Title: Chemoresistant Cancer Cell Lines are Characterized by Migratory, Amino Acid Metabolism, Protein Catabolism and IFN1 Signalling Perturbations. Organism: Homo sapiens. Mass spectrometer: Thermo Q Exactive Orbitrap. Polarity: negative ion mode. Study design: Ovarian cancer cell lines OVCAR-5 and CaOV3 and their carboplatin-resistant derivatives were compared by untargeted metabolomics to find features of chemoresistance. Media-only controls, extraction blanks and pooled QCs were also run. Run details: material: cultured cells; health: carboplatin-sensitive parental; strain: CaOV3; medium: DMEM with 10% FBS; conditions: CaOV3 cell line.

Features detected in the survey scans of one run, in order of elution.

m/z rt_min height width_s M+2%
418.9528 12.02 1.1e6 12 -
227.2012 12.03 1.7e6 67 -
248.9241 12.03 1.1e6 5 -
87.0085 12.03 8.4e5 49 -
371.2181 12.05 2.2e6 20 -
116.0594 12.05 1.5e6 9 -
227.7931 12.06 4.8e6 36 -
144.1726 12.06 1.4e6 7 -
677.4965 12.06 1.0e6 13 -
213.9697 12.08 1.5e6 14 -
116.0648 12.08 1.4e6 12 -
240.0461 12.08 9.2e5 7 -
274.8006 12.08 8.7e5 23 -
118.0755 12.09 1.4e6 15 -
740.4967 12.09 1.2e6 14 -
367.9922 12.09 1.1e6 12 -
262.0281 12.09 1.0e6 10 -
255.0595 12.09 7.9e5 6 -
232.0643 12.09 7.7e5 10 -
115.0397 12.09 6.7e5 14 -
103.0397 12.09 6.3e5 10 -
116.0795 12.11 2.1e6 13 -
210.9906 12.11 2.0e6 11 -
433.9637 12.11 1.7e6 14 -
116.0844 12.11 1.5e6 8 -
116.0601 12.11 1.5e6 12 -
573.0245 12.11 7.4e5 7 -
200.0538 12.12 3.0e6 17 -
255.1323 12.12 2.5e6 12 -
122.0853 12.12 1.6e6 10 -
327.9995 12.12 1.5e6 13 -
143.0461 12.12 1.2e6 11 -
117.0686 12.12 1.1e6 14 -
212.9890 12.12 1.0e6 7 -
411.9818 12.12 6.4e5 10 -
233.0775 12.14 2.9e6 14 -
306.8981 12.14 1.1e6 15 -
138.8598 12.15 1.5e6 46 -
739.4969 12.15 1.4e6 17 -
215.9675 12.15 9.8e5 12 -
256.2359 12.15 8.8e5 48 -
451.3277 12.17 4.2e6 17 -
473.9562 12.17 1.2e6 17 -
164.0713 12.17 8.6e5 44 -
539.9274 12.18 1.4e6 14 -
517.9462 12.18 6.2e5 9 -
513.3280 12.20 3.8e6 17 -
116.0803 12.20 1.9e6 7 -
304.9002 12.20 1.9e6 15 -
302.9023 12.20 1.6e6 15 -
295.7676 12.20 6.4e5 40 -
225.1604 12.21 3.7e6 36 -
180.0334 12.23 1.9e6 15 -
585.2027 12.23 1.3e6 13 -
283.8007 12.23 6.7e5 24 -
384.4292 12.23 5.8e5 8 -
105.0191 12.24 2.1e6 12 -
116.0866 12.24 1.1e6 10 -
342.1186 12.30 2.9e6 16 -
364.1008 12.30 6.1e5 15 -
399.6650 12.35 6.8e5 33 -
577.9014 12.36 1.0e6 16 -
260.0124 12.39 1.2e6 12 -
238.0305 12.39 1.2e6 13 -
515.9296 12.39 8.1e5 16 -
300.8867 12.39 6.7e5 18 -
96.9880 12.39 6.4e5 19 -
325.9840 12.41 4.3e6 15 -
471.9402 12.41 1.9e6 15 -
342.0866 12.41 1.1e6 11 -
318.7237 12.41 5.7e5 37 -
365.9763 12.42 3.0e6 15 -
120.0696 12.42 1.0e6 12 -
493.9483 12.42 1.0e6 16 -
643.8761 12.42 9.0e5 14 -
251.1010 12.42 7.4e5 10 -
431.9478 12.44 3.0e6 16 -
154.0483 12.44 2.8e6 15 -
537.9121 12.44 2.0e6 15 -
198.0380 12.44 1.9e6 15 -
409.9661 12.45 1.1e6 15 -
116.8992 12.49 5.1e6 42 -
383.6970 12.49 5.0e6 37 -
302.8845 12.49 8.6e5 15 -
383.4217 12.49 6.7e5 20 -
405.4165 12.49 6.2e5 14 -
416.4077 12.49 5.7e5 15 -
216.8299 12.50 3.6e6 35 -
387.6930 12.50 2.0e6 32 -
401.6628 12.50 1.7e6 32 -
403.6607 12.50 1.7e6 30 -
118.8968 12.50 1.4e6 40 -
472.6293 12.50 1.3e6 27 -
474.6276 12.50 1.1e6 26 -
405.6586 12.50 9.1e5 28 -
652.7878 12.50 6.4e5 24 -
400.1289 12.52 5.7e5 15 -
718.7594 12.53 1.5e6 17 -
212.9988 12.55 8.3e5 49 -
568.8314 12.55 7.9e5 15 -
